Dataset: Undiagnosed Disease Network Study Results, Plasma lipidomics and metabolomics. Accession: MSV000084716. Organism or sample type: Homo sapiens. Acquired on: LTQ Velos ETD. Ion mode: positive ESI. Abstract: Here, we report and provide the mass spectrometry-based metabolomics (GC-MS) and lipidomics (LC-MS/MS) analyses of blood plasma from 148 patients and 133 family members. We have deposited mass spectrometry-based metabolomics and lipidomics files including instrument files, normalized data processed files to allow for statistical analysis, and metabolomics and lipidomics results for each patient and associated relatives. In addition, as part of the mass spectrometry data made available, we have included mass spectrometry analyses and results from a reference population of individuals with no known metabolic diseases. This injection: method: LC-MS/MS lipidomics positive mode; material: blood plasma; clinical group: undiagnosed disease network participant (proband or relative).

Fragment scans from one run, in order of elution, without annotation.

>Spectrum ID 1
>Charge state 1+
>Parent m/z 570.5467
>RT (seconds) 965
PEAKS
pic 570.5383 / 98
pic 553.5471 / 6
pic 552.9230 / 3
pic 514.6653 / 3
pic 496.4890 / 13
pic 273.3253 / 4
pic 272.3025 / 100
pic 271.2968 / 7
pic 254.2859 / 18
pic 225.1524 / 42
pic 207.2253 / 6
pic 163.0715 / 5
pic 158.1838 / 3
pic 153.0824 / 2
pic 151.0681 / 4
pic 149.0260 / 7
pic 144.1140 / 2
pic 137.0387 / 6
pic 134.9892 / 8
pic 125.1184 / 3
pic 123.0144 / 5
pic 121.0317 / 4

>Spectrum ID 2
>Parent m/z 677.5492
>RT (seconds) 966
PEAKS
pic 659.5436 / 15
pic 186.0303 / 16
pic 185.0008 / 35
pic 184.0154 / 100

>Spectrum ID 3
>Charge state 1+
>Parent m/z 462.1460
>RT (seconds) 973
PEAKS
pic 447.3584 / 5
pic 446.9288 / 5
pic 446.1656 / 5
pic 430.0895 / 28
pic 426.2497 / 5
pic 360.0288 / 71
pic 359.0285 / 25
pic 342.0183 / 100
pic 341.0164 / 37
pic 222.7433 / 5
pic 208.8138 / 5
pic 149.0453 / 24
pic 115.0413 / 5
pic 113.1196 / 5
pic 95.9911 / 5

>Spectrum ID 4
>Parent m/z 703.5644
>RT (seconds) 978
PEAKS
pic 685.5425 / 14
pic 684.5994 / 5
pic 185.9901 / 12
pic 184.9927 / 31
pic 184.0358 / 100

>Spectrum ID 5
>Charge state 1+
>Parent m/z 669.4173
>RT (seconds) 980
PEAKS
pic 660.2245 / 5
pic 652.5568 / 5
pic 651.9487 / 6
pic 651.1395 / 12
pic 616.4503 / 4
pic 612.3134 / 3
pic 611.3344 / 100
pic 609.4641 / 10
pic 598.3608 / 5
pic 545.5062 / 19
pic 544.4366 / 8
pic 527.4447 / 3
pic 525.4979 / 5
pic 441.0438 / 3
pic 437.4324 / 4
pic 413.3866 / 8
pic 379.2585 / 5
pic 369.2761 / 3
pic 350.1185 / 4
pic 327.1688 / 3
pic 284.3371 / 3
pic 141.0400 / 3

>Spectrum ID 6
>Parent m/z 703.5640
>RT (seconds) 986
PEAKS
pic 685.5424 / 14
pic 684.7061 / 3
pic 185.9873 / 14
pic 184.9998 / 30
pic 184.0094 / 100

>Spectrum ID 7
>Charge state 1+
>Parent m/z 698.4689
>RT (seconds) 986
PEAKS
pic 689.2389 / 2
pic 681.4714 / 9
pic 680.4787 / 8
pic 639.4175 / 41
pic 638.3883 / 27
pic 637.5616 / 3
pic 611.8948 / 2
pic 611.2935 / 100
pic 536.4362 / 3
pic 518.5427 / 3
pic 517.4839 / 3
pic 516.7347 / 3

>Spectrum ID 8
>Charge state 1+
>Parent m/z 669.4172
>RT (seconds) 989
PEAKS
pic 652.5608 / 13
pic 651.5413 / 44
pic 636.6109 / 7
pic 633.3221 / 11
pic 625.8720 / 8
pic 624.5352 / 6
pic 611.3346 / 100
pic 609.5165 / 12
pic 595.2970 / 10
pic 557.2041 / 9
pic 545.4132 / 6
pic 544.5372 / 11
pic 540.3807 / 8
pic 537.1655 / 6
pic 533.3748 / 7
pic 437.2031 / 8
pic 425.4501 / 6
pic 407.3590 / 6
pic 365.1500 / 6
pic 349.1977 / 7
pic 293.1756 / 16
pic 232.2611 / 6

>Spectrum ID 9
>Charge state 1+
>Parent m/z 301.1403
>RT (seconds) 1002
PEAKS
pic 284.1888 / 6
pic 283.2759 / 12
pic 273.0477 / 5
pic 255.1801 / 6
pic 245.1751 / 8
pic 240.9979 / 4
pic 240.2575 / 100
pic 238.1731 / 3
pic 228.9715 / 4
pic 213.1838 / 5
pic 189.2165 / 7
pic 187.2228 / 2
pic 171.0205 / 6

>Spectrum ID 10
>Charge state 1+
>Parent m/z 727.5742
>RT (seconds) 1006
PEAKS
pic 709.4982 / 13
pic 184.8039 / 2
pic 184.0198 / 100

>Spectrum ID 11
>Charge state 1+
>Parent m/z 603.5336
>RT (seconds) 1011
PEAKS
pic 585.3112 / 7
pic 547.5535 / 4
pic 529.4921 / 17
pic 321.2997 / 19
pic 265.2446 / 100
pic 247.2460 / 18
pic 165.0718 / 3
pic 163.1081 / 4
pic 153.0968 / 2
pic 151.1265 / 3
pic 149.0914 / 8
pic 137.1107 / 3
pic 135.1140 / 11

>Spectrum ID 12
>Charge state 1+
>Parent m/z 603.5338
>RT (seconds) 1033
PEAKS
pic 603.5263 / 100
pic 547.5279 / 9
pic 529.4941 / 17
pic 319.2880 / 61
pic 301.2701 / 5
pic 267.2559 / 23
pic 265.2904 / 5
pic 263.2336 / 52
pic 249.1805 / 12
pic 245.2024 / 17
pic 189.1048 / 6
pic 177.1825 / 7
pic 175.1260 / 10
pic 165.1728 / 5
pic 163.0863 / 8
pic 161.1167 / 6
pic 151.1068 / 5
pic 149.1905 / 10
pic 147.0888 / 5
pic 137.0894 / 6
pic 135.0199 / 6
pic 133.1051 / 5

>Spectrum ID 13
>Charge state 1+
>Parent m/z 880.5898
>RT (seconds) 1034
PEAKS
pic 880.5815 / 55
pic 863.6190 / 14
pic 862.6309 / 14
pic 848.7465 / 8
pic 844.4841 / 17
pic 835.4610 / 6
pic 821.4903 / 54
pic 820.4010 / 24
pic 803.4424 / 8
pic 802.4750 / 14
pic 793.5852 / 12
pic 779.5996 / 7
pic 718.5517 / 8
pic 697.4739 / 18
pic 625.2891 / 12
pic 600.1562 / 36
pic 576.1989 / 18
pic 556.4258 / 100
pic 502.3234 / 23
pic 480.4042 / 7
pic 478.2169 / 19
pic 183.9931 / 29

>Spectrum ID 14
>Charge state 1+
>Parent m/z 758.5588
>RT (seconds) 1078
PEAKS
pic 740.5677 / 2
pic 698.5466 / 5
pic 634.3188 / 4
pic 503.1847 / 3
pic 281.0935 / 2
pic 185.9797 / 12
pic 184.9968 / 28
pic 184.0057 / 100

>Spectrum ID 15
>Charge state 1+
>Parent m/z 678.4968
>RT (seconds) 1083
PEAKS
pic 537.4787 / 100
pic 536.4756 / 13
pic 535.4714 / 12
pic 253.2531 / 2
pic 210.1939 / 3
pic 209.1897 / 5
pic 184.0733 / 11
pic 123.1169 / 2
pic 121.1012 / 3
pic 109.1010 / 5
pic 97.1010 / 2
pic 95.0854 / 4

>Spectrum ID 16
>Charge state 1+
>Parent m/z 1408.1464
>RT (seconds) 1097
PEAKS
pic 888.5488 / 19
pic 887.5521 / 81
pic 886.5377 / 57
pic 718.5437 / 4
pic 717.5332 / 4
pic 705.4927 / 24
pic 704.5271 / 100
pic 703.5758 / 99
pic 686.5154 / 3
pic 685.5320 / 3

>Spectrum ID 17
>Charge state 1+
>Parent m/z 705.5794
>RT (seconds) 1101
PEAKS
pic 186.0776 / 11
pic 185.0769 / 27
pic 184.0733 / 100
pic 124.9997 / 4

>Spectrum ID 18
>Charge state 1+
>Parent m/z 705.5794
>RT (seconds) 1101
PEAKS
pic 687.5303 / 12
pic 686.5332 / 3
pic 186.0172 / 11
pic 184.9863 / 28
pic 184.0194 / 100

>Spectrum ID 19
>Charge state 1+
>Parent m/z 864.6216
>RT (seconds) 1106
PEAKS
pic 847.5489 / 10
pic 846.5286 / 62
pic 832.5405 / 8
pic 808.3521 / 4
pic 806.5593 / 100
pic 805.4673 / 49
pic 804.7617 / 14
pic 779.9695 / 5
pic 747.1334 / 3
pic 733.6167 / 16
pic 726.4975 / 3
pic 703.5455 / 7
pic 682.3140 / 6
pic 604.8819 / 4
pic 563.5392 / 3
pic 540.4108 / 6
pic 539.4694 / 3
pic 522.4520 / 7
pic 521.5927 / 11
pic 520.3961 / 11
pic 503.1975 / 3
pic 473.8615 / 4

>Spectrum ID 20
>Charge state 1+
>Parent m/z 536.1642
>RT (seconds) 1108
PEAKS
pic 503.1074 / 3
pic 415.0371 / 53
pic 359.0290 / 10
pic 355.0703 / 3
pic 344.9766 / 14
pic 341.0180 / 16
pic 326.9661 / 13
pic 299.0619 / 62
pic 281.0514 / 100
pic 239.0953 / 4
pic 225.0427 / 3
pic 223.0639 / 11
pic 221.0845 / 13
pic 167.0555 / 5
pic 149.0449 / 44
pic 147.0657 / 16

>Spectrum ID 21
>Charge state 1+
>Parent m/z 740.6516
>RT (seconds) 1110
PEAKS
pic 722.5649 / 17
pic 711.5508 / 3
pic 710.6601 / 17
pic 599.4233 / 3
pic 186.0002 / 10
pic 184.9937 / 25
pic 183.9869 / 100

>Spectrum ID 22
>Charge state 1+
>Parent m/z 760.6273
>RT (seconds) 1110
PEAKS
pic 760.6299 / 5
pic 701.5564 / 53
pic 577.5629 / 100
pic 555.5818 / 2
pic 537.5712 / 2
pic 184.0735 / 4
pic 146.9819 / 10

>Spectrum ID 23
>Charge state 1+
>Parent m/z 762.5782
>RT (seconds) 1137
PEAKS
pic 187.0814 / 11
pic 186.0778 / 46
pic 185.0770 / 44
pic 184.0734 / 100
pic 124.9998 / 4

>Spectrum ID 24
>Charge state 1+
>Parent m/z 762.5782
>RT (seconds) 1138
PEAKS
pic 188.0812 / 4
pic 186.9724 / 19
pic 186.0009 / 67
pic 184.9619 / 57
pic 183.9575 / 100

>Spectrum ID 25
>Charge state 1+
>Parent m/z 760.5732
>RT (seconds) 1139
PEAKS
pic 186.0580 / 10
pic 185.0285 / 26
pic 184.0358 / 100

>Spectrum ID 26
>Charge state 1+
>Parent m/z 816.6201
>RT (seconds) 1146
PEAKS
pic 799.5876 / 5
pic 798.5242 / 3
pic 758.5967 / 100
pic 757.4880 / 7
pic 718.6906 / 2
pic 675.2535 / 57
pic 633.4374 / 3
pic 631.5163 / 15
pic 505.3549 / 3
pic 504.4012 / 3
pic 478.5289 / 3
pic 183.9981 / 3

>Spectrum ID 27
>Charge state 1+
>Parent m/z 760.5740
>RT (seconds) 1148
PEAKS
pic 186.0183 / 13
pic 185.0200 / 34
pic 183.9973 / 100

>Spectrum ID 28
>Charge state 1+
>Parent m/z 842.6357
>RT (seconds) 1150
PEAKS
pic 783.4927 / 18
pic 659.5010 / 100
pic 637.5204 / 19
pic 620.9993 / 3
pic 585.2781 / 4
pic 579.1517 / 4
pic 548.3749 / 4
pic 449.1461 / 4
pic 418.3074 / 4
pic 417.2951 / 4
pic 331.3516 / 4
pic 314.3201 / 4
pic 211.2171 / 5
pic 184.0733 / 67
pic 146.9817 / 41
pic 137.1000 / 4
pic 123.0999 / 4
pic 117.9476 / 4

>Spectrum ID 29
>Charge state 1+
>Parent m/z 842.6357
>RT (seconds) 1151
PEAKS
pic 784.5202 / 51
pic 783.4216 / 100
pic 659.4511 / 12

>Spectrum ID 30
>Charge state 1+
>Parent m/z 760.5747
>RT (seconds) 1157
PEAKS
pic 701.6291 / 2
pic 186.0172 / 11
pic 184.9971 / 28
pic 183.9987 / 100
